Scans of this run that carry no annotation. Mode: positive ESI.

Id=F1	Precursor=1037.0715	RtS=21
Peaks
116.0681 , 100
175.1184 , 37
922.0104 , 19
923.0061 , 13
114.8890 , 11
175.0801 , 8
752.9724 , 8
190.0124 , 8
690.7641 , 8
447.0800 , 8
939.7762 , 7
112.8929 , 7
627.7213 , 7
603.8859 , 6
147.1091 , 6
183.8976 , 6
754.6425 , 6
700.8582 , 6
117.0706 , 5
176.1188 , 5
235.0551 , 5
799.1968 , 4

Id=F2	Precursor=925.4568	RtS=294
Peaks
922.0154 , 100
923.0176 , 68
923.2137 , 15
672.9507 , 14
804.9365 , 14
857.5963 , 14
155.1174 , 13
230.0753 , 13
85.0122 , 13
724.4744 , 13
807.0642 , 13
176.0683 , 12
459.1064 , 12
472.0773 , 12
753.1703 , 12
101.0722 , 12
737.8155 , 12
147.0787 , 12
611.0208 , 12
552.0002 , 11
708.7548 , 11
921.0779 , 11

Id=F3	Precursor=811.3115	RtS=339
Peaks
425.1327 , 100
426.1415 , 34
526.9160 , 17
95.0605 , 15
710.9621 , 15
722.5214 , 14
410.1596 , 14
134.9960 , 13
409.2261 , 13
124.9954 , 13
265.2509 , 13
478.3688 , 12
175.0749 , 12
160.0909 , 12
565.0974 , 12
652.9678 , 12
427.1414 , 11
432.0888 , 11
305.9385 , 11
320.9337 , 11
341.1682 , 11
468.7007 , 11

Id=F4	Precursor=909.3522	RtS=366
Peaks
437.1928 , 100
499.1585 , 22
438.1960 , 20
491.1323 , 18
495.1476 , 15
497.1496 , 10
496.1592 , 9
439.1962 , 7
455.6664 , 6
492.1389 , 5
500.1708 , 5
185.0642 , 5
495.0865 , 5
264.1384 , 4
435.3927 , 4
160.1840 , 4
868.3594 , 4
179.8443 , 4
313.2699 , 4
315.1305 , 3
493.1350 , 3
844.5467 , 3

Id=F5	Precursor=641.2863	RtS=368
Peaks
367.1462 , 100
300.1156 , 48
367.6512 , 33
233.0734 , 29
119.0858 , 27
434.6882 , 22
434.1781 , 20
437.1887 , 17
521.1366 , 17
435.1882 , 16
153.0271 , 15
366.7797 , 15
367.2177 , 14
176.0415 , 14
281.1456 , 14
227.1740 , 13
303.1215 , 13
120.0860 , 13
309.1256 , 12
338.1346 , 12
436.6834 , 12
368.1496 , 11

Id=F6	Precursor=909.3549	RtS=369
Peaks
437.1932 , 100
438.1931 , 26
499.1644 , 18
495.1537 , 14
491.1252 , 7
497.1450 , 6
489.1857 , 6
493.1223 , 5
439.2060 , 5
440.1965 , 4
499.2337 , 4
328.6936 , 4
318.2859 , 4
424.4001 , 4
157.0494 , 4
496.1532 , 3
494.1225 , 3
504.2131 , 3
119.0795 , 3
453.1490 , 3
494.1888 , 3
314.6576 , 3

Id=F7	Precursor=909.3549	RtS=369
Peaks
437.1920 , 100
438.1954 , 39
499.1655 , 31
495.1520 , 19
491.1353 , 17
496.1533 , 12
497.1474 , 10
439.1977 , 9
490.1265 , 9
493.1343 , 8
437.2682 , 8
492.1393 , 6
438.2923 , 6
233.0699 , 6
405.6710 , 5
416.2220 , 5
297.0986 , 5
441.8249 , 5
496.1930 , 5
571.2670 , 5
500.1641 , 4
510.1348 , 4

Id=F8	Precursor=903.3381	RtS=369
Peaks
489.1370 , 100
491.1329 , 46
490.1382 , 43
507.1407 , 20
471.1551 , 18
437.1938 , 16
490.2066 , 12
493.2173 , 12
827.0300 , 11
485.1275 , 10
657.9097 , 10
301.1073 , 10
452.3498 , 10
438.1888 , 9
496.1797 , 9
415.2305 , 9
489.2630 , 9
277.0741 , 9
295.1214 , 9
416.2128 , 9
442.0673 , 9
508.1551 , 9

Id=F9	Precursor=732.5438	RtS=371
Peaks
184.0714 , 100
318.3028 , 31
437.1900 , 23
234.1698 , 21
591.5299 , 18
537.8232 , 13
118.0903 , 12
117.0897 , 12
319.3040 , 12
300.2937 , 12
533.2137 , 12
534.1782 , 12
572.0037 , 12
175.1330 , 12
233.1775 , 12
357.2036 , 11
265.1279 , 11
291.2156 , 11
123.1134 , 11
157.1267 , 11
370.8763 , 11
437.2302 , 11

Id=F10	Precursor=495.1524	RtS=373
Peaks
437.1920 , 100
438.1967 , 34
184.0716 , 25
304.0015 , 15
437.0494 , 15
459.1570 , 14
437.1076 , 14
202.1091 , 14
299.1925 , 13
436.9746 , 13
439.1215 , 13
135.0052 , 12
218.9330 , 11
393.9337 , 11
124.9955 , 10
307.0070 , 10
417.0406 , 10
453.1917 , 10
216.8701 , 10
295.0839 , 10
439.1964 , 10
119.0796 , 9

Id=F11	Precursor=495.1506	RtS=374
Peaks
437.1906 , 100
438.1964 , 19
124.9888 , 12
307.0802 , 11
261.1551 , 11
324.1398 , 11
365.9923 , 10
436.5342 , 10
312.2578 , 10
322.1065 , 10
368.8654 , 10
203.1108 , 9
439.2010 , 9
303.1287 , 9
89.0174 , 8
318.0131 , 8
309.1005 , 8
312.9921 , 8
313.2137 , 8
351.1952 , 8
184.0681 , 8
315.9886 , 8

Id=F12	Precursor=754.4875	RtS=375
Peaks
437.1931 , 100
438.1976 , 22
184.0749 , 13
437.2673 , 8
86.0989 , 7
439.1981 , 7
159.8019 , 7
552.2615 , 7
184.1109 , 6
224.9121 , 6
152.9487 , 6
414.8030 , 5
511.1070 , 5
563.0113 , 5
183.9896 , 5
459.1871 , 5
551.3835 , 5
691.0107 , 5
339.1740 , 5
158.0152 , 5
341.1833 , 5
390.2143 , 5

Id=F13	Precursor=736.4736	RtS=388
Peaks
437.1942 , 100
184.0725 , 73
438.1992 , 24
185.0772 , 24
322.2665 , 21
127.0420 , 15
665.3399 , 15
351.0428 , 15
549.4854 , 15
655.0580 , 14
288.0105 , 14
455.1959 , 14
402.9893 , 13
625.0655 , 12
184.0983 , 12
310.3077 , 12
397.2197 , 11
542.9115 , 11
422.9727 , 11
478.1564 , 11
589.0744 , 11
717.0131 , 11

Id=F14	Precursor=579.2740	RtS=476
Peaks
579.2747 , 100
446.0393 , 10
577.5117 , 10
279.0237 , 9
165.1638 , 8
577.1272 , 8
344.2233 , 8
343.2235 , 8
395.3417 , 8
81.0651 , 7
149.1400 , 7
185.0753 , 7
576.4015 , 7
332.8521 , 7
161.8694 , 7
298.2859 , 7
251.1562 , 7
279.1034 , 7
175.1069 , 7
272.1366 , 7
119.0885 , 6
111.1152 , 6

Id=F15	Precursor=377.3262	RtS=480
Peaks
105.0673 , 100
185.1388 , 96
185.0834 , 95
157.0971 , 83
195.0864 , 83
203.1366 , 83
143.0848 , 82
89.0570 , 79
189.1214 , 77
129.0757 , 76
164.9212 , 72
181.0490 , 71
168.0531 , 67
251.2003 , 67
283.9866 , 63
209.1100 , 62
237.0354 , 60
359.3339 , 59
254.1421 , 58
189.1706 , 55
147.1173 , 53
196.0956 , 50

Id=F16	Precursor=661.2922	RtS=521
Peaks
659.2874 , 100
661.2914 , 18
341.3017 , 5
211.2104 , 5
193.1251 , 4
391.1587 , 4
659.7054 , 4
226.0551 , 4
226.0282 , 4
541.3093 , 3
266.2781 , 3
581.2354 , 3
656.7321 , 3
462.1433 , 3
584.3019 , 3
140.0146 , 3
528.1852 , 3
277.2196 , 3
659.5158 , 3
258.9526 , 3
520.5042 , 3
248.0620 , 3

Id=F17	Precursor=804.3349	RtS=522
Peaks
184.0718 , 100
659.2926 , 52
168.0379 , 38
211.0402 , 24
166.0574 , 21
166.0821 , 20
801.5690 , 14
660.2977 , 13
784.5951 , 13
366.1370 , 12
167.0917 , 12
620.6052 , 12
183.8628 , 11
216.1682 , 11
717.2311 , 11
165.1202 , 11
338.2556 , 11
170.0975 , 11
605.5474 , 11
802.6566 , 11
313.2736 , 11
661.6119 , 11

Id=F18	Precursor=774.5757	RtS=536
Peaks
184.0721 , 100
264.2678 , 14
104.1024 , 11
631.5692 , 11
592.5576 , 8
185.0732 , 7
574.5532 , 7
352.3363 , 7
153.0519 , 7
121.1013 , 7
180.9819 , 6
754.6220 , 6
613.4255 , 6
205.0847 , 6
459.2978 , 6
467.2346 , 6
593.5591 , 6
512.3616 , 6
720.4077 , 6
126.0516 , 6
149.1349 , 6
477.3697 , 6

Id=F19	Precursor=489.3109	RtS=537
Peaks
489.3100 , 100
204.0951 , 7
245.1154 , 7
333.2761 , 7
174.1031 , 6
349.2830 , 6
151.0883 , 6
249.1718 , 6
418.2351 , 6
163.0728 , 5
269.0526 , 5
381.2074 , 5
192.0576 , 5
200.0598 , 5
233.0214 , 5
370.3407 , 5
402.2311 , 5
348.3140 , 5
363.1608 , 4
486.5166 , 4
143.0632 , 4
486.4245 , 4

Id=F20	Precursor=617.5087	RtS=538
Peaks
617.5085 , 100
615.4534 , 11
615.5720 , 11
121.0946 , 9
275.1350 , 8
151.0735 , 7
159.0838 , 7
481.3298 , 7
151.1664 , 7
301.2298 , 7
172.9194 , 6
402.1351 , 6
491.3099 , 6
232.1238 , 6
314.2769 , 6
397.2270 , 6
113.0977 , 6
184.0729 , 6
388.2881 , 6
560.5181 , 6
163.0472 , 6
365.3192 , 6

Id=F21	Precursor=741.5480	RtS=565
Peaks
603.5324 , 100
184.0710 , 89
604.5408 , 58
741.5496 , 46
558.4811 , 43
164.0045 , 39
682.4846 , 38
601.5150 , 34
738.4951 , 31
559.4876 , 30
599.5021 , 23
605.5571 , 22
577.5187 , 20
233.1582 , 19
551.5098 , 19
137.1279 , 18
618.2357 , 18
109.0964 , 18
532.3495 , 18
138.0576 , 17
152.0110 , 17
617.5142 , 17

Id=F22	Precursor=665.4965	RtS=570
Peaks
665.4960 , 100
663.4841 , 12
495.2634 , 11
496.2740 , 10
282.2791 , 8
353.2338 , 7
508.3929 , 6
409.2531 , 6
252.2737 , 6
551.3311 , 6
264.2717 , 5
468.3734 , 5
313.2701 , 4
439.2077 , 4
539.6476 , 4
344.2644 , 4
124.9648 , 4
229.1390 , 4
622.7282 , 4
373.2345 , 4
410.2633 , 4
78.9970 , 4

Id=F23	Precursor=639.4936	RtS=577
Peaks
639.4946 , 100
264.2693 , 34
339.2837 , 27
636.4988 , 26
275.1980 , 17
109.0647 , 16
269.2255 , 16
125.1156 , 15
261.1627 , 14
258.1921 , 14
598.6418 , 14
275.2507 , 13
402.2113 , 13
313.2729 , 13
603.5311 , 13
314.2772 , 13
314.7320 , 13
133.0858 , 12
311.2483 , 12
636.5822 , 12
637.4333 , 12
81.0650 , 12

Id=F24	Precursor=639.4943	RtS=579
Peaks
639.4949 , 100
264.2685 , 14
329.2419 , 12
636.4384 , 12
339.2882 , 11
340.3009 , 11
330.2370 , 10
87.0403 , 8
149.1203 , 8
153.0691 , 8
264.3161 , 8
275.1121 , 8
513.0275 , 8
81.0630 , 7
95.0826 , 7
228.0892 , 7
163.1438 , 7
327.1603 , 7
604.5277 , 7
109.0979 , 7
311.2480 , 7
183.2110 , 7

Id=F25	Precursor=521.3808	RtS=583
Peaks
521.3848 , 100
314.2955 , 14
146.0897 , 13
201.1415 , 13
109.1023 , 13
378.3016 , 12
254.1456 , 12
209.1141 , 12
381.3326 , 12
474.5042 , 12
265.1401 , 11
224.0280 , 11
244.8360 , 11
477.3632 , 10
519.3564 , 10
519.4108 , 10
196.1237 , 10
399.7879 , 10
95.0860 , 9
243.1561 , 9
479.3316 , 9
490.3885 , 9

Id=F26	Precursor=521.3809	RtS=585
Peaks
521.3817 , 100
519.4216 , 13
239.2410 , 13
123.1136 , 13
170.0795 , 13
127.1429 , 12
139.0732 , 12
425.4076 , 12
377.2592 , 11
229.1837 , 11
267.1455 , 10
399.8590 , 10
504.5098 , 10
165.0872 , 10
240.1982 , 10
308.1335 , 10
210.1143 , 10
438.1687 , 10
265.1442 , 10
220.9706 , 9
154.0818 , 9
211.1155 , 9

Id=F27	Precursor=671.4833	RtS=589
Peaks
671.4892 , 100
669.4688 , 24
319.2285 , 14
646.9225 , 14
338.2229 , 13
83.0894 , 13
116.9353 , 12
163.1124 , 12
366.3388 , 12
313.2702 , 12
342.3005 , 12
171.0972 , 12
227.1433 , 12
481.3848 , 12
605.3729 , 12
280.1470 , 11
97.0303 , 11
221.1507 , 11
317.2056 , 11
169.2017 , 11
184.8886 , 11
245.1871 , 11

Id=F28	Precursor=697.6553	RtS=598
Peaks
360.3213 , 100
361.3250 , 40
184.0727 , 15
695.6230 , 11
362.3349 , 11
694.6402 , 11
532.3748 , 10
360.3713 , 10
496.4682 , 10
225.1538 , 9
87.0433 , 8
253.1985 , 8
175.1462 , 8
319.0601 , 8
345.3416 , 8
189.0803 , 8
630.5945 , 8
184.8941 , 7
233.1703 , 7
311.2926 , 7
601.6323 , 7
205.1617 , 7

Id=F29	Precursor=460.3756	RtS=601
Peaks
460.3762 , 100
418.3274 , 70
419.3257 , 19
131.0640 , 15
318.2759 , 15
120.0819 , 14
154.0825 , 13
244.2232 , 12
325.3152 , 12
125.0557 , 11
134.9962 , 10
419.0612 , 10
383.3027 , 10
393.2323 , 10
264.2648 , 9
326.0219 , 9
405.1793 , 9
290.0046 , 9
416.3473 , 9
158.0578 , 9
328.1107 , 8
418.0323 , 8

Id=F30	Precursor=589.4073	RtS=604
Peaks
589.4065 , 100
587.5492 , 35
545.3648 , 17
587.4507 , 17
135.1119 , 14
249.1120 , 12
113.0537 , 12
307.1194 , 12
283.1635 , 11
207.1315 , 11
313.2673 , 11
513.4478 , 11
305.1472 , 11
360.3148 , 11
194.0247 , 10
269.2587 , 10
184.8863 , 10
587.3929 , 10
309.3251 , 10
80.9436 , 10
327.3336 , 10
372.3490 , 10

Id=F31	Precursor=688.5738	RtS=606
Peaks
341.3036 , 100
495.4058 , 48
342.3058 , 46
535.4363 , 45
149.1304 , 43
351.2513 , 38
295.2247 , 31
685.4611 , 29
269.1776 , 28
277.2184 , 25
351.2111 , 22
229.1432 , 22
227.1311 , 21
349.2076 , 21
155.1086 , 19
685.6354 , 18
81.0670 , 18
511.4052 , 17
618.5175 , 17
507.1116 , 17
114.1321 , 16
273.2038 , 16

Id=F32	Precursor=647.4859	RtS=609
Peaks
264.2667 , 100
645.4702 , 64
647.4795 , 29
265.2675 , 23
644.5945 , 18
282.2817 , 14
645.5751 , 12
252.2678 , 12
644.4990 , 12
644.5169 , 11
623.4299 , 11
124.0819 , 10
279.1969 , 10
313.2697 , 10
389.2382 , 10
277.2141 , 9
420.1086 , 9
263.1838 , 9
93.0634 , 9
189.1108 , 9
309.2044 , 9
282.0474 , 8

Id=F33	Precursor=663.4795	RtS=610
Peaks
663.4783 , 100
661.4649 , 42
135.1177 , 34
264.2698 , 33
555.7762 , 25
337.2762 , 24
661.5391 , 24
117.0903 , 23
118.0906 , 22
257.0981 , 21
311.3007 , 21
321.2052 , 21
353.2666 , 21
253.2715 , 20
282.2761 , 20
351.2481 , 19
389.2141 , 19
313.2707 , 19
161.0965 , 18
109.1043 , 18
191.1802 , 18
331.1933 , 17

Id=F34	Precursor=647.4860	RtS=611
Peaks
647.4852 , 100
264.2678 , 76
645.4646 , 41
265.2717 , 25
278.1843 , 18
645.5401 , 17
644.6024 , 14
645.5920 , 14
164.9221 , 14
631.1243 , 14
313.2726 , 14
231.9488 , 13
296.3048 , 13
107.0809 , 13
334.2064 , 13
109.0649 , 13
282.2841 , 13
390.2397 , 13
503.3712 , 13
196.1458 , 13
227.2049 , 12
252.2704 , 12

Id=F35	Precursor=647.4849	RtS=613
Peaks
647.4826 , 100
264.2679 , 81
645.4691 , 77
644.5934 , 42
282.2774 , 34
335.2224 , 29
644.5319 , 29
252.2578 , 28
264.3000 , 22
189.1103 , 20
300.2355 , 19
196.1038 , 19
467.2820 , 19
95.0839 , 18
337.2766 , 18
314.2766 , 17
163.1059 , 17
456.2865 , 16
644.6494 , 16
645.5706 , 16
177.1169 , 15
645.6074 , 15

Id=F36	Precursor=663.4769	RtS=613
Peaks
663.4774 , 100
661.4613 , 45
661.6435 , 21
351.2124 , 19
219.1274 , 15
313.2773 , 15
123.1400 , 15
133.0973 , 14
277.2299 , 14
296.2874 , 14
531.4092 , 14
563.3879 , 14
128.0658 , 13
249.9162 , 13
265.2479 , 13
495.4011 , 13
280.2701 , 13
661.5020 , 13
475.4087 , 13
593.6184 , 13
369.3489 , 12
105.0661 , 12

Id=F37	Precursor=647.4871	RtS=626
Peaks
647.4853 , 100
264.2675 , 28
645.4666 , 23
335.2182 , 12
265.2700 , 12
537.3768 , 9
391.2455 , 8
282.2814 , 7
644.5295 , 7
121.1016 , 7
175.1338 , 6
161.1269 , 6
645.5997 , 6
536.4032 , 6
79.0517 , 5
644.6044 , 5
644.4610 , 5
78.0158 , 5
336.2155 , 5
645.5429 , 5
82.9429 , 4
86.0899 , 4

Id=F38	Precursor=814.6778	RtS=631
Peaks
184.0714 , 100
616.6033 , 36
264.2671 , 35
617.6074 , 30
644.5317 , 25
634.6141 , 23
756.5535 , 21
796.6522 , 16
265.2701 , 15
811.5342 , 14
604.6121 , 14
757.5433 , 14
194.1219 , 12
675.6060 , 12
575.4989 , 12
175.1362 , 12
812.5242 , 11
104.1048 , 11
111.1218 , 11
247.2418 , 11
252.2670 , 11
605.6078 , 11

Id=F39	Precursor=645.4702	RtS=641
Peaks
645.4701 , 100
333.2042 , 18
313.2773 , 16
110.1034 , 14
335.2151 , 14
314.2755 , 9
117.0839 , 9
335.2600 , 8
643.5231 , 8
195.1293 , 8
336.2238 , 7
264.2695 , 7
467.3804 , 7
265.2787 , 7
334.2003 , 7
422.3645 , 7
229.1749 , 7
177.1067 , 6
314.2321 , 6
327.2438 , 6
149.1325 , 6
239.2370 , 6

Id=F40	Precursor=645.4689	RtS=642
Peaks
645.4696 , 100
333.2017 , 27
313.2722 , 21
264.2689 , 15
643.5258 , 13
643.4496 , 10
195.1362 , 10
109.0958 , 9
391.2556 , 8
107.0849 , 8
294.2133 , 8
535.2864 , 8
134.0853 , 8
173.1294 , 8
561.8137 , 8
504.3477 , 7
295.2146 , 7
508.4005 , 7
85.0983 , 7
199.1471 , 7
337.2327 , 7
389.2228 , 7

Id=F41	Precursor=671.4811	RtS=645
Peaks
671.4824 , 100
335.2229 , 23
275.2029 , 23
534.4210 , 22
615.4855 , 22
216.9229 , 20
366.2892 , 20
108.1490 , 19
150.1490 , 19
226.8451 , 19
391.2437 , 19
178.1290 , 18
534.3806 , 18
613.3615 , 18
225.2789 , 18
615.5641 , 18
669.4689 , 18
305.1951 , 17
353.3183 , 17
429.2921 , 17
538.5245 , 17
612.3969 , 17

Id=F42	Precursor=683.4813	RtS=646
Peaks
615.4985 , 100
616.5014 , 54
617.5109 , 31
680.5903 , 19
341.3127 , 18
165.1130 , 17
109.0982 , 16
299.3035 , 16
253.1421 , 16
607.3862 , 15
618.5104 , 15
469.8005 , 15
310.3149 , 14
105.0664 , 14
661.4707 , 14
362.3403 , 14
647.4280 , 13
165.0824 , 13
182.9077 , 13
424.3158 , 13
551.3314 , 13
646.5096 , 13

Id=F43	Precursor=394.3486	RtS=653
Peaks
394.3464 , 100
169.0902 , 30
159.1095 , 16
198.1249 , 15
332.2834 , 15
168.1409 , 15
210.1004 , 14
128.0526 , 11
146.0585 , 11
183.1052 , 11
357.2460 , 10
377.6924 , 10
254.1298 , 9
173.1135 , 9
392.2677 , 9
378.2837 , 8
169.1116 , 8
182.0885 , 8
308.1479 , 7
236.7389 , 7
310.2488 , 6

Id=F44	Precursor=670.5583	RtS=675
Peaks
535.4367 , 100
668.6025 , 100
495.3996 , 66
341.3034 , 59
179.1436 , 55
137.0919 , 51
157.1190 , 51
189.1044 , 50
194.1291 , 50
197.0762 , 49
120.0882 , 48
127.1045 , 48
143.9895 , 48
227.1233 , 48
239.1604 , 48
301.1415 , 48
155.1020 , 47
194.1513 , 47
304.0392 , 47
655.4791 , 47
252.2655 , 46
578.1957 , 46

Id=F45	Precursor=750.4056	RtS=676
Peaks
709.3777 , 100
710.3801 , 54
711.3794 , 48
712.3810 , 15
184.0723 , 7
606.5396 , 7
711.5092 , 6
750.4052 , 4
570.5138 , 4
713.3856 , 4
155.1793 , 4
747.4912 , 4
175.1252 , 3
220.1320 , 3
273.2296 , 3
583.4142 , 3
132.0993 , 3
138.9536 , 3
709.5112 , 3
555.3773 , 3
109.0991 , 3
607.6445 , 3

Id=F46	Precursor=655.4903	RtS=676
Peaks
655.4910 , 100
588.5361 , 24
373.2273 , 11
95.0820 , 10
119.0884 , 10
110.0990 , 9
165.1612 , 9
317.2186 , 9
264.2637 , 9
459.3193 , 8
197.1994 , 8
337.2694 , 8
330.1952 , 8
589.4776 , 8
122.0637 , 8
180.1325 , 8
263.2348 , 8
617.4846 , 8
121.0992 , 8
351.2440 , 8
600.5015 , 8
315.1873 , 7

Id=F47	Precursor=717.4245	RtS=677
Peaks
497.2803 , 100
498.2747 , 32
717.4291 , 24
577.5082 , 16
588.5295 , 16
441.2110 , 14
713.6273 , 13
151.1115 , 12
335.2248 , 11
605.5509 , 11
132.0948 , 10
244.1364 , 10
255.2399 , 10
538.3068 , 10
714.6445 , 10
715.5438 , 10
308.2838 , 10
101.0643 , 10
308.1128 , 10
111.0869 , 9
713.9512 , 9
454.3291 , 9

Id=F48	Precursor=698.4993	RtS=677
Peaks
119.0819 , 100
695.6306 , 28
695.4868 , 19
120.0873 , 18
694.6088 , 18
341.3049 , 17
630.4923 , 17
631.4924 , 16
117.0666 , 15
694.6452 , 15
129.0532 , 15
681.4850 , 14
490.4146 , 14
184.0780 , 13
348.9494 , 13
364.1727 , 13
111.0419 , 12
413.3217 , 12
115.0514 , 12
679.7289 , 12
135.1095 , 12
369.3541 , 12

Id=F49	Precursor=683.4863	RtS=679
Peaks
615.4953 , 100
616.5005 , 60
429.0831 , 40
681.4201 , 38
225.0432 , 33
355.0627 , 25
359.0269 , 25
663.4515 , 24
616.5677 , 23
551.3249 , 22
285.0235 , 20
101.0705 , 19
359.2596 , 18
525.3135 , 18
471.2628 , 18
681.5050 , 18
87.9855 , 17
227.0227 , 17
373.3169 , 16
457.1761 , 16
119.0845 , 16
381.1372 , 16

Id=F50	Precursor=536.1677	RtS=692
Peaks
282.2793 , 100
299.0599 , 99
281.0498 , 83
149.0447 , 67
167.0557 , 52
300.0678 , 35
147.0641 , 34
415.0336 , 33
262.2504 , 32
359.0296 , 32
281.3028 , 25
283.0550 , 24
326.9699 , 24
416.0402 , 23
345.9797 , 22
264.2710 , 21
344.9777 , 21
283.2778 , 20
263.2576 , 20
282.0493 , 20
223.0653 , 19
250.2529 , 16

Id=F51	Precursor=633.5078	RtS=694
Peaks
633.5092 , 100
630.4790 , 81
631.4910 , 65
631.5550 , 27
630.3897 , 20
217.0465 , 17
264.2679 , 17
631.3824 , 17
171.1133 , 17
275.2020 , 16
576.4979 , 16
631.3966 , 16
222.2435 , 15
347.0289 , 15
169.1090 , 14
630.5601 , 14
621.3252 , 14
165.1283 , 14
630.5958 , 14
374.2265 , 13
399.8932 , 13
147.1151 , 13

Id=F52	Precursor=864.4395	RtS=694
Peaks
864.4422 , 100
428.2521 , 46
119.0829 , 29
427.2417 , 27
315.2939 , 22
271.1410 , 21
795.5413 , 21
575.3004 , 21
641.5303 , 20
421.1196 , 19
214.9604 , 18
133.9959 , 18
216.9293 , 17
722.4854 , 17
359.3081 , 16
90.9791 , 15
120.0895 , 15
453.8958 , 15
563.4514 , 15
625.5243 , 15
771.4263 , 15
776.4811 , 15

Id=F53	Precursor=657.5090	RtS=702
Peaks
657.5126 , 100
655.4860 , 43
216.9296 , 25
319.2251 , 24
155.1452 , 23
308.3369 , 23
317.2032 , 22
294.9520 , 20
153.1583 , 19
133.0826 , 19
282.2781 , 19
123.1118 , 18
301.7541 , 18
135.1098 , 17
323.3043 , 17
109.0982 , 17
226.9688 , 16
93.0232 , 16
489.0431 , 16
465.0004 , 15
249.0567 , 15
244.9297 , 15

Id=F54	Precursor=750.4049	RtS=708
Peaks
709.3777 , 100
710.3779 , 51
166.0954 , 35
605.5699 , 28
164.0081 , 28
125.0710 , 27
711.3798 , 26
184.0729 , 25
748.4880 , 25
165.1089 , 22
683.2247 , 17
145.0818 , 17
156.9298 , 16
709.4789 , 15
163.1195 , 14
226.9486 , 14
293.0213 , 14
124.0848 , 14
158.0200 , 14
164.1202 , 13
551.2427 , 13
577.4601 , 13

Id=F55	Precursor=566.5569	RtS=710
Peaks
282.2767 , 100
310.3066 , 67
264.2675 , 27
123.1156 , 18
158.9661 , 18
299.3265 , 18
233.1275 , 17
327.3323 , 16
283.2851 , 16
340.1556 , 16
564.5203 , 16
359.1260 , 15
284.2844 , 15
311.3377 , 15
176.0707 , 14
210.0248 , 14
226.9528 , 14
270.9732 , 14
175.0881 , 13
197.0820 , 13
257.1963 , 13
298.2647 , 13

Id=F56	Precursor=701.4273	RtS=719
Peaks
645.3648 , 100
646.3665 , 67
184.0706 , 26
647.3751 , 11
569.3239 , 10
229.1516 , 7
645.4580 , 6
185.0793 , 6
633.5056 , 6
439.1967 , 6
625.3942 , 6
631.4745 , 6
513.2722 , 5
647.4470 , 5
189.1585 , 5
631.5158 , 5
246.1525 , 5
576.4902 , 5
699.5182 , 5
699.5879 , 4
125.0020 , 4
555.5212 , 4

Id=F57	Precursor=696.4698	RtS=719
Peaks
623.3852 , 100
567.3229 , 91
624.3880 , 59
568.3231 , 55
511.2593 , 48
645.3638 , 25
625.3893 , 23
512.2626 , 23
455.1900 , 18
511.3262 , 16
694.6241 , 15
456.1946 , 13
576.5477 , 12
121.0027 , 11
400.1282 , 11
475.2965 , 11
131.0295 , 10
301.2208 , 10
511.3621 , 10
311.2988 , 10
418.7021 , 10
607.4275 , 9

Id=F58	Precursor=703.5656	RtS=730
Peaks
184.0699 , 100
645.3610 , 44
701.5321 , 34
576.4981 , 25
646.3605 , 20
185.0733 , 19
261.2182 , 19
700.6238 , 18
130.0661 , 17
309.8124 , 16
605.4282 , 16
86.0929 , 16
643.4350 , 16
645.4814 , 16
186.0680 , 15
155.1042 , 15
700.5661 , 15
701.5865 , 15
699.9769 , 14
644.5398 , 14
179.1377 , 14
332.1722 , 14

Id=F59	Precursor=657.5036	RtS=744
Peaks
657.5025 , 100
317.2054 , 18
373.2414 , 10
341.2992 , 8
178.1259 , 8
492.0032 , 8
109.0956 , 7
79.0514 , 7
216.9195 , 7
655.5928 , 7
96.0865 , 7
169.9753 , 7
304.3130 , 6
147.0204 , 6
654.5548 , 6
249.2153 , 6
342.3143 , 6
569.3103 , 6
99.0733 , 6
318.2037 , 6
385.3397 , 6
101.0679 , 6

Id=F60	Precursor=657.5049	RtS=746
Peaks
657.5054 , 100
317.2079 , 31
276.1251 , 17
281.1090 , 16
341.3113 , 16
232.2329 , 14
165.1303 , 14
331.1852 , 14
323.1562 , 13
373.2486 , 13
162.0508 , 13
177.1432 , 13
243.2142 , 13
374.2563 , 13
474.3035 , 13
587.4734 , 13
231.1799 , 12
207.8094 , 12
530.3439 , 12
465.2340 , 12
124.0703 , 11
268.2606 , 11

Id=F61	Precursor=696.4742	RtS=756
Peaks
560.5006 , 100
561.5060 , 27
117.0886 , 17
694.6381 , 11
87.0387 , 11
393.3590 , 10
565.3686 , 10
319.1672 , 10
171.0820 , 9
359.2024 , 9
657.4374 , 9
261.1719 , 8
458.3024 , 8
629.4879 , 8
561.5747 , 8
164.9240 , 8
632.5663 , 8
274.2727 , 8
382.2726 , 7
558.4792 , 7
623.5269 , 7
283.2538 , 7

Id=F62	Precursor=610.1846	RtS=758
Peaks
355.0696 , 100
285.0092 , 62
299.0621 , 60
239.0947 , 46
149.0434 , 39
357.0648 , 38
356.0716 , 37
221.0834 , 28
281.0538 , 28
418.9929 , 22
400.9885 , 21
300.0618 , 20
286.0096 , 20
282.3120 , 18
415.0299 , 17
222.0882 , 16
266.9980 , 16
301.0567 , 15
358.0670 , 15
167.0532 , 13
341.0185 , 13
416.0452 , 12

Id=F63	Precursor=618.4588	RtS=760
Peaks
560.5006 , 100
561.5059 , 74
560.5616 , 18
559.3903 , 17
616.5910 , 15
141.1604 , 14
560.3451 , 14
434.0298 , 13
125.0824 , 13
210.2095 , 12
269.0040 , 12
615.5697 , 12
396.3646 , 12
179.0669 , 12
321.3154 , 11
238.1139 , 11
87.0442 , 10
419.3991 , 10
561.5787 , 10
283.0493 , 9
233.1795 , 9
552.0703 , 9

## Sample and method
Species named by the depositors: Homo sapiens
Mass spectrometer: maXis
Preparation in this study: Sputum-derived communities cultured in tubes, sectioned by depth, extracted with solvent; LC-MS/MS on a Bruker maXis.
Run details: material: sputum culture section; treatment: tobramycin
Project: 3D WinCF Tubes
Tags: cystic fibrosis
